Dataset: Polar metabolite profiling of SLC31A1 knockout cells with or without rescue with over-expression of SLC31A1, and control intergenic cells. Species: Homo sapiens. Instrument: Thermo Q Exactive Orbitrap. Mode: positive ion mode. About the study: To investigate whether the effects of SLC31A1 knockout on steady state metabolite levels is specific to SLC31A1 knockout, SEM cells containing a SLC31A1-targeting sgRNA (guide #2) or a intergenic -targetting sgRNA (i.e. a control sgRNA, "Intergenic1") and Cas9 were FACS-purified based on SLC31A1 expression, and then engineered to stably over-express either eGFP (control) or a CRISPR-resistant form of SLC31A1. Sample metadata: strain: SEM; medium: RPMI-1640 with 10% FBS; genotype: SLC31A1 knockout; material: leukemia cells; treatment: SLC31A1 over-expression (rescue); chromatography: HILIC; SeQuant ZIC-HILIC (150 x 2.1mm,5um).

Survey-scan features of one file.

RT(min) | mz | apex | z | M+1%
2.16 | 263.135 | 4.2e6 | - | -
2.16 | 302.196 | 4.1e6 | - | -
2.16 | 222.031 | 3.7e6 | - | -
2.16 | 445.052 | 3.2e6 | - | -
2.16 | 305.157 | 3.2e6 | - | -
2.16 | 285.117 | 3.0e6 | - | -
2.16 | 210.098 | 2.9e6 | - | -
2.16 | 224.078 | 2.6e6 | - | -
2.16 | 387.173 | 2.6e6 | - | -
2.19 | 192.159 | 2.1e7 | 1 | 9
2.19 | 98.071 | 3.8e6 | - | -
2.19 | 515.230 | 3.6e6 | 1 | 16
2.19 | 441.181 | 2.7e6 | - | -
2.21 | 118.086 | 3.4e6 | - | -
2.32 | 195.123 | 2.3e7 | 1 | 9
2.40 | 85.076 | 7.8e6 | - | -
2.43 | 114.091 | 1.1e7 | 1 | 6
2.43 | 157.072 | 9.8e6 | - | -
2.51 | 85.040 | 6.6e6 | 1 | 4
2.54 | 85.076 | 4.5e6 | - | -
2.56 | 243.106 | 1.4e7 | 1 | 7
2.56 | 172.133 | 9.9e6 | 1 | 10
2.56 | 189.098 | 6.8e6 | 1 | 6
2.56 | 327.139 | 6.0e6 | - | -
2.56 | 114.066 | 5.7e6 | 1 | 5
2.56 | 125.071 | 4.8e6 | 1 | 7
2.56 | 221.124 | 3.4e6 | 1 | 6
2.59 | 157.072 | 1.5e7 | 1 | 5
2.59 | 399.171 | 4.3e6 | 1 | 13
2.59 | 273.130 | 2.5e6 | 1 | 9
2.62 | 73.076 | 8.7e6 | - | -
2.62 | 112.087 | 7.6e6 | - | -
2.64 | 241.091 | 2.5e6 | 1 | 8
2.70 | 151.096 | 1.7e7 | 1 | 7
2.70 | 187.082 | 4.2e6 | 1 | 7
2.70 | 168.123 | 4.0e6 | 1 | 6
2.72 | 85.076 | 1.2e7 | - | -
2.75 | 315.139 | 3.0e6 | - | -
2.80 | 103.087 | 8.9e6 | - | -
2.80 | 98.071 | 5.3e6 | - | -
2.80 | 119.081 | 4.0e6 | - | -
2.80 | 126.102 | 3.6e6 | - | -
2.80 | 101.071 | 2.8e6 | - | -
2.86 | 111.055 | 3.3e6 | 1 | 6
2.86 | 229.104 | 3.2e6 | 1 | 8
2.94 | 125.082 | 3.6e6 | - | -
2.94 | 137.082 | 3.4e6 | - | -
2.99 | 250.201 | 1.5e7 | 1 | 12
2.99 | 202.180 | 3.6e6 | - | -
2.99 | 218.175 | 2.6e6 | 1 | 11
2.99 | 137.071 | 2.5e6 | 1 | 7
3.02 | 83.060 | 2.9e7 | 1 | 5
3.02 | 155.081 | 2.7e7 | 1 | 8
3.02 | 100.076 | 1.2e7 | 1 | 6
3.02 | 158.117 | 3.4e6 | 1 | 9
3.04 | 123.055 | 3.2e7 | 1 | 7
3.10 | 85.076 | 7.0e6 | - | -
3.10 | 103.087 | 2.6e6 | - | -
3.15 | 144.982 | 7.9e6 | - | -
3.15 | 97.040 | 7.4e6 | 1 | 4
3.15 | 417.021 | 5.9e6 | 1 | 21
3.15 | 141.066 | 4.4e6 | 1 | 7
3.23 | 97.076 | 2.7e6 | - | -
3.28 | 148.097 | 3.6e6 | 1 | 7
3.31 | 130.086 | 4.2e6 | 1 | 6
3.36 | 124.087 | 6.8e6 | 1 | 6
3.36 | 85.076 | 5.9e6 | - | -
3.36 | 103.087 | 3.6e6 | - | -
3.44 | 311.074 | 2.0e7 | 1 | 14
3.47 | 289.092 | 3.7e7 | 1 | 13
3.47 | 127.039 | 2.7e7 | 1 | 6
3.47 | 204.123 | 4.6e6 | 1 | 10
3.52 | 171.113 | 5.7e6 | - | -
3.52 | 104.071 | 2.7e6 | - | -
3.55 | 185.092 | 1.3e7 | 1 | 9
3.55 | 127.086 | 3.6e6 | - | -
3.57 | 85.076 | 9.3e6 | - | -
3.57 | 103.087 | 4.1e6 | - | -
3.60 | 232.154 | 2.5e7 | 1 | 12
3.60 | 199.080 | 6.9e6 | 1 | 7
3.60 | 171.076 | 5.9e6 | 1 | 9
3.63 | 127.050 | 7.8e6 | 1 | 5
3.68 | 113.071 | 4.6e7 | 1 | 6
3.68 | 145.072 | 1.8e7 | 1 | 4
3.68 | 116.045 | 4.7e6 | - | -
3.68 | 102.066 | 2.5e6 | - | -
3.71 | 95.060 | 3.6e6 | 1 | 6
3.71 | 73.040 | 2.7e6 | - | -
3.73 | 118.123 | 2.7e7 | 1 | 7
3.73 | 466.908 | 1.6e7 | - | -
3.73 | 468.904 | 3.1e6 | - | -
3.76 | 450.933 | 2.8e7 | 1 | 16
3.76 | 170.081 | 1.6e7 | 1 | 9
3.79 | 99.055 | 3.2e7 | 1 | 5
3.79 | 81.045 | 3.4e6 | - | -
3.81 | 143.081 | 3.1e7 | 1 | 7
3.81 | 125.071 | 5.6e6 | 1 | 7
3.94 | 74.096 | 2.9e6 | - | -
4.00 | 445.978 | 5.3e7 | 1 | 16
4.00 | 175.082 | 3.3e6 | 1 | 5
4.02 | 353.116 | 4.5e6 | 1 | 17
4.05 | 481.048 | 4.5e6 | 1 | 22
4.08 | 172.060 | 3.0e6 | 1 | 9
4.10 | 112.087 | 1.1e7 | 1 | 6
4.10 | 232.154 | 6.3e6 | - | -
4.10 | 137.082 | 4.5e6 | - | -
4.10 | 122.071 | 4.3e6 | - | -
4.10 | 111.092 | 4.0e6 | - | -
4.10 | 225.069 | 3.5e6 | 1 | 10
4.10 | 140.082 | 3.3e6 | - | -
4.10 | 136.087 | 3.2e6 | - | -
4.10 | 151.098 | 3.2e6 | - | -
4.10 | 154.097 | 2.8e6 | - | -
4.10 | 163.098 | 2.7e6 | - | -
4.10 | 110.071 | 2.6e6 | - | -
4.21 | 99.055 | 1.6e7 | 1 | 5
4.21 | 81.045 | 9.2e6 | 1 | 4
4.24 | 157.061 | 6.0e6 | - | -
4.24 | 139.050 | 3.2e6 | 1 | 7
4.37 | 143.081 | 2.0e7 | 1 | 7
4.40 | 136.062 | 2.3e7 | 1 | 5
4.47 | 73.076 | 8.6e6 | 1 | 4
4.47 | 337.031 | 6.4e6 | 1 | 15
4.47 | 112.087 | 6.4e6 | 1 | 6
4.47 | 255.043 | 3.1e6 | 1 | 12
4.47 | 814.934 | 2.8e6 | 1 | 32
4.47 | 137.082 | 2.7e6 | - | -
4.47 | 97.076 | 2.6e6 | - | -
4.61 | 114.066 | 3.8e7 | 1 | 4
4.63 | 117.085 | 2.8e7 | - | -
4.66 | 129.066 | 2.8e7 | 1 | 6
4.66 | 111.055 | 6.6e6 | 1 | 6
4.74 | 125.071 | 5.1e6 | 1 | 6
4.90 | 88.076 | 4.7e6 | 1 | 4
4.92 | 130.159 | 1.0e7 | 1 | 8
4.98 | 128.101 | 2.5e6 | - | -
5.03 | 166.086 | 7.2e7 | 1 | 10
5.03 | 121.084 | 4.0e6 | 1 | 5
5.06 | 176.113 | 7.1e7 | - | -
5.06 | 120.081 | 4.7e7 | 1 | 0
5.06 | 129.105 | 3.7e7 | - | -
5.06 | 175.110 | 5.5e6 | - | -
5.06 | 128.101 | 2.8e6 | - | -
5.14 | 111.081 | 4.2e6 | 1 | 6
5.16 | 140.107 | 5.5e6 | 1 | 8
5.16 | 159.121 | 2.9e6 | - | -
5.19 | 414.006 | 5.7e7 | 1 | 16
5.19 | 809.979 | 6.9e6 | 1 | 35
5.19 | 112.087 | 3.4e6 | - | -
5.22 | 220.118 | 1.5e7 | - | -
5.35 | 416.001 | 4.5e6 | - | -
5.43 | 353.117 | 2.7e7 | 1 | 17
5.43 | 83.060 | 5.2e6 | - | -
5.43 | 309.127 | 5.1e6 | 1 | 16
5.43 | 127.050 | 4.5e6 | 1 | 9
5.43 | 198.087 | 2.6e6 | 1 | 6
5.45 | 86.096 | 2.4e7 | - | -
5.45 | 144.982 | 1.0e7 | 1 | 5
5.45 | 73.076 | 2.8e6 | - | -
5.48 | 173.092 | 1.6e7 | 1 | 8
5.48 | 141.066 | 4.2e6 | 1 | 8
5.51 | 132.102 | 1.8e8 | 1 | 7
5.51 | 111.055 | 8.2e7 | 1 | 6
5.51 | 129.066 | 4.2e7 | 1 | 6
5.51 | 158.118 | 3.3e7 | - | -
5.53 | 418.961 | 3.5e6 | - | -
5.56 | 139.119 | 6.6e7 | 1 | 0
5.56 | 118.086 | 4.4e6 | - | -
5.56 | 138.116 | 2.7e6 | - | -
5.56 | 104.071 | 2.6e6 | - | -
5.59 | 131.082 | 2.5e6 | - | -
5.64 | 86.096 | 3.8e7 | - | -
5.64 | 159.076 | 6.1e6 | 1 | 7
5.69 | 204.123 | 2.7e7 | 1 | 9
5.69 | 83.060 | 5.8e6 | - | -
5.69 | 221.092 | 5.0e6 | 1 | 12
5.69 | 73.076 | 4.9e6 | - | -
5.69 | 112.087 | 4.7e6 | - | -
5.69 | 271.038 | 4.5e6 | 1 | 13
5.69 | 188.092 | 2.9e6 | 1 | 9
5.72 | 192.087 | 8.1e6 | 1 | 7
5.72 | 788.617 | 3.1e6 | - | -
5.77 | 760.586 | 3.9e6 | - | -
5.80 | 239.139 | 2.6e6 | 1 | 14
5.90 | 83.060 | 5.4e6 | - | -
5.90 | 144.982 | 4.5e6 | - | -
5.90 | 187.071 | 3.6e6 | 1 | 8
5.90 | 162.076 | 3.4e6 | - | -
5.98 | 118.081 | 3.3e6 | - | -
6.01 | 86.096 | 4.5e7 | 1 | 6
6.01 | 92.110 | 1.3e7 | - | -
6.01 | 231.098 | 4.5e6 | 1 | 12
6.06 | 118.086 | 5.0e8 | 1 | 0
6.06 | 119.090 | 2.9e7 | 1 | 2
6.06 | 112.087 | 1.0e7 | 1 | 5
6.06 | 73.076 | 8.0e6 | - | -
6.06 | 137.082 | 4.5e6 | - | -
6.06 | 98.071 | 4.2e6 | - | -
6.06 | 97.076 | 3.1e6 | - | -
6.06 | 101.071 | 2.9e6 | - | -
6.06 | 140.082 | 2.8e6 | - | -
6.06 | 151.098 | 2.8e6 | - | -
6.06 | 836.916 | 2.8e6 | 1 | 39
6.06 | 125.082 | 2.7e6 | - | -
6.06 | 130.159 | 2.5e6 | 1 | 12
6.09 | 118.082 | 3.3e6 | - | -
6.19 | 133.072 | 9.8e6 | 1 | 3
6.19 | 228.196 | 2.6e6 | - | -
6.22 | 155.054 | 1.1e7 | 1 | 3
6.22 | 83.060 | 5.3e6 | - | -
6.30 | 188.071 | 1.5e7 | 1 | 12
6.30 | 164.092 | 3.0e6 | 1 | 8
6.33 | 205.097 | 1.4e7 | 1 | 12
6.38 | 185.064 | 2.5e6 | 1 | 4
6.41 | 156.072 | 4.2e7 | - | -
6.41 | 150.058 | 4.1e7 | - | -
6.41 | 138.049 | 1.3e7 | - | -
6.41 | 133.032 | 1.1e7 | - | -
6.41 | 104.053 | 2.6e6 | 1 | 5
6.51 | 120.065 | 5.9e6 | - | -
6.54 | 90.055 | 3.1e7 | 1 | 4
6.54 | 102.055 | 8.0e6 | 1 | 5
6.54 | 90.091 | 7.2e6 | 1 | 5
6.62 | 159.076 | 9.6e7 | 1 | 7
6.65 | 141.066 | 7.4e7 | 1 | 7
6.65 | 73.065 | 9.4e6 | 1 | 5
6.65 | 123.055 | 6.9e6 | 1 | 6
6.65 | 143.081 | 5.0e6 | 1 | 8
6.65 | 125.071 | 2.5e6 | 1 | 8
6.78 | 227.086 | 4.6e6 | 1 | 5
6.86 | 436.143 | 9.8e6 | 1 | 16
6.86 | 241.079 | 2.8e6 | 1 | 9
6.89 | 211.069 | 4.3e6 | 1 | 8
6.91 | 143.045 | 5.1e7 | 1 | 6
6.91 | 127.050 | 4.5e7 | 1 | 6
6.91 | 125.035 | 3.1e7 | 1 | 5
6.91 | 166.061 | 2.5e7 | 1 | 8
6.91 | 109.040 | 1.2e7 | 1 | 7
6.91 | 171.076 | 1.2e7 | 1 | 7
6.91 | 171.113 | 8.2e6 | 1 | 9
6.91 | 113.034 | 6.5e6 | - | -
6.91 | 189.087 | 4.9e6 | 1 | 8
6.91 | 130.050 | 4.1e6 | 1 | 5
6.91 | 199.071 | 4.0e6 | 1 | 8
6.91 | 205.118 | 3.1e6 | 1 | 10
6.94 | 157.061 | 1.8e7 | 1 | 6
6.94 | 139.050 | 1.2e7 | 1 | 6
6.94 | 187.071 | 5.4e6 | 1 | 8
6.94 | 203.139 | 5.3e6 | 1 | 10
6.94 | 161.092 | 4.9e6 | 1 | 7
6.94 | 190.107 | 4.6e6 | 1 | 8
6.94 | 148.097 | 4.4e6 | 1 | 7
6.97 | 104.071 | 7.5e6 | - | -
6.97 | 130.086 | 3.1e6 | 1 | 7
6.99 | 191.103 | 5.1e6 | 1 | 7
7.05 | 74.096 | 4.1e6 | - | -
7.07 | 124.087 | 5.4e6 | 1 | 6
7.10 | 170.092 | 3.4e7 | 1 | 8
7.13 | 118.086 | 6.7e7 | 1 | 6
7.13 | 124.100 | 3.7e7 | - | -
7.13 | 72.081 | 9.8e6 | 1 | 5
7.13 | 77.091 | 8.9e6 | - | -
7.20 | 122.084 | 2.9e7 | - | -
7.20 | 120.065 | 1.1e7 | 1 | 5
7.20 | 88.076 | 6.2e6 | 1 | 5
7.23 | 116.071 | 6.3e8 | - | -
7.23 | 156.102 | 4.0e6 | 1 | 11
7.31 | 116.071 | 9.0e8 | - | -
7.31 | 118.086 | 1.9e7 | - | -
7.31 | 230.186 | 6.0e6 | 1 | 15
7.31 | 83.060 | 4.7e6 | - | -
7.31 | 155.045 | 4.3e6 | 1 | 8
7.31 | 112.087 | 3.8e6 | - | -
7.31 | 73.076 | 2.6e6 | - | -
7.39 | 116.071 | 1.1e9 | 1 | 0
7.39 | 122.084 | 1.1e8 | - | -
7.39 | 117.074 | 6.7e7 | 1 | 2
7.39 | 70.065 | 2.2e7 | 1 | 7
7.39 | 121.081 | 3.8e6 | - | -
7.42 | 116.075 | 7.2e6 | 1 | 13
7.42 | 116.065 | 3.7e6 | - | -
7.42 | 157.097 | 2.9e6 | 1 | 9
7.44 | 117.074 | 6.1e7 | 1 | 2
7.44 | 116.067 | 7.8e6 | - | -
7.44 | 116.074 | 6.3e6 | 1 | 15
7.44 | 116.076 | 4.2e6 | - | -
7.44 | 75.076 | 4.0e6 | - | -
7.44 | 158.092 | 4.0e6 | 1 | 9
7.47 | 116.104 | 3.1e6 | - | -
7.50 | 113.035 | 6.4e6 | - | -
7.50 | 74.096 | 4.0e6 | - | -
7.52 | 136.076 | 2.9e6 | - | -
7.60 | 95.024 | 3.4e6 | - | -
7.63 | 113.035 | 1.9e7 | 1 | 4
7.63 | 173.056 | 7.9e6 | 1 | 6
7.63 | 132.102 | 6.7e6 | - | -
7.63 | 122.081 | 3.7e6 | 1 | 5
7.63 | 119.049 | 2.7e6 | 1 | 13
7.63 | 187.071 | 2.7e6 | - | -
7.63 | 147.044 | 2.5e6 | 1 | 12
7.66 | 182.081 | 5.4e7 | 1 | 10
7.66 | 192.108 | 4.5e7 | - | -
7.66 | 219.097 | 1.8e7 | 1 | 9
7.66 | 170.092 | 1.5e7 | 1 | 7
7.66 | 136.076 | 1.3e7 | 1 | 9
7.66 | 165.055 | 1.3e7 | 1 | 9
7.66 | 206.102 | 8.8e6 | 1 | 8
7.66 | 174.085 | 8.7e6 | - | -
7.66 | 145.099 | 8.5e6 | - | -
7.66 | 123.044 | 4.7e6 | 1 | 9
7.66 | 191.105 | 2.8e6 | - | -
7.68 | 83.060 | 4.8e6 | - | -
7.71 | 132.102 | 7.5e6 | - | -
7.71 | 128.071 | 6.3e6 | 1 | 7
7.71 | 112.087 | 2.8e6 | - | -
7.76 | 189.087 | 1.3e8 | 1 | 8
7.76 | 171.076 | 2.2e7 | 1 | 7
7.76 | 153.066 | 6.9e6 | 1 | 6
7.90 | 162.112 | 6.0e7 | 1 | 8
7.92 | 146.117 | 2.8e7 | 1 | 8
7.98 | 146.165 | 5.6e6 | - | -
8.06 | 175.108 | 1.3e7 | 1 | 8
8.08 | 201.087 | 4.2e6 | 1 | 9
8.16 | 385.129 | 2.8e6 | 1 | 16
8.16 | 205.082 | 2.5e6 | 1 | 9
8.19 | 106.086 | 4.0e7 | - | -
8.19 | 144.982 | 8.1e6 | - | -
8.22 | 249.108 | 6.8e6 | 1 | 10
8.22 | 173.092 | 4.5e6 | 1 | 8
8.30 | 166.053 | 3.1e7 | 1 | 6
8.30 | 172.067 | 2.4e7 | - | -
8.30 | 158.092 | 5.5e6 | 1 | 8
8.30 | 141.066 | 3.4e6 | 1 | 5
8.30 | 149.027 | 3.2e6 | 1 | 5
8.35 | 106.086 | 7.9e7 | 1 | 5
8.35 | 88.076 | 4.7e6 | 1 | 4
8.38 | 225.048 | 8.0e6 | 1 | 7
8.40 | 203.066 | 1.1e8 | 1 | 8
8.40 | 185.056 | 3.7e7 | 1 | 7
8.40 | 167.045 | 1.4e7 | - | -
8.40 | 137.035 | 8.4e6 | 1 | 7
8.40 | 204.086 | 6.9e6 | 1 | 9
8.40 | 155.045 | 4.1e6 | 1 | 8
8.43 | 187.071 | 1.8e7 | 1 | 8
8.46 | 247.058 | 1.3e7 | 1 | 7
8.46 | 269.040 | 2.9e6 | 1 | 8
8.48 | 217.082 | 4.9e6 | 1 | 9
8.51 | 74.096 | 1.1e7 | 1 | 5
8.54 | 247.140 | 4.0e6 | 1 | 10
8.54 | 244.081 | 3.9e6 | 1 | 11
8.54 | 215.066 | 3.9e6 | 1 | 11
8.56 | 143.045 | 1.1e8 | 1 | 5
8.56 | 132.102 | 1.9e7 | 1 | 6
8.56 | 125.035 | 1.8e7 | 1 | 5
8.56 | 166.061 | 1.0e7 | 1 | 7
8.56 | 104.071 | 8.5e6 | 1 | 4
8.56 | 196.073 | 7.2e6 | 1 | 6
8.56 | 178.071 | 5.9e6 | 1 | 8
8.56 | 208.081 | 3.0e6 | 1 | 9
8.56 | 323.012 | 3.0e6 | 1 | 7
8.56 | 298.094 | 2.8e6 | 1 | 11
8.59 | 212.095 | 6.2e7 | 1 | 7
8.59 | 219.097 | 1.5e7 | 1 | 9
8.59 | 114.091 | 4.4e6 | 1 | 8
8.59 | 204.044 | 4.2e6 | 1 | 6
8.61 | 148.060 | 4.5e6 | 1 | 5
8.61 | 239.139 | 4.1e6 | 1 | 12
8.61 | 192.087 | 3.0e6 | 1 | 8
8.64 | 146.165 | 5.6e6 | - | -
8.64 | 202.035 | 5.3e6 | 1 | 8
8.64 | 147.040 | 4.6e6 | - | -
8.64 | 258.045 | 3.4e6 | - | -
8.67 | 192.050 | 2.7e6 | 1 | 8
8.72 | 274.092 | 3.5e6 | 1 | 11
8.77 | 713.067 | 9.1e6 | - | -
8.77 | 711.070 | 7.8e6 | 1 | 7
8.77 | 715.064 | 7.5e6 | 1 | 7
8.77 | 338.050 | 4.6e6 | - | -
8.77 | 709.073 | 4.2e6 | 1 | 7
8.77 | 446.054 | 4.2e6 | - | -
8.77 | 499.057 | 4.1e6 | - | -
8.77 | 497.060 | 3.2e6 | - | -
8.77 | 501.054 | 3.0e6 | - | -
8.80 | 104.107 | 5.8e6 | - | -
8.80 | 444.057 | 4.0e6 | - | -
8.80 | 206.066 | 3.9e6 | 1 | 9
8.80 | 340.047 | 3.7e6 | - | -
8.83 | 110.071 | 8.7e6 | 1 | 15
8.83 | 448.050 | 3.0e6 | - | -
8.85 | 120.065 | 8.0e7 | 1 | 5
8.85 | 125.076 | 1.7e7 | - | -
8.85 | 102.055 | 1.3e7 | 1 | 5
8.85 | 74.060 | 6.9e6 | - | -
8.85 | 107.065 | 3.1e6 | - | -
8.85 | 132.060 | 2.7e6 | - | -
8.88 | 440.061 | 1.4e7 | 1 | 16
8.88 | 233.077 | 9.1e6 | - | -
8.88 | 283.110 | 3.4e6 | - | -
8.91 | 132.066 | 4.4e8 | 1 | 0
8.91 | 156.077 | 1.2e8 | 1 | 7
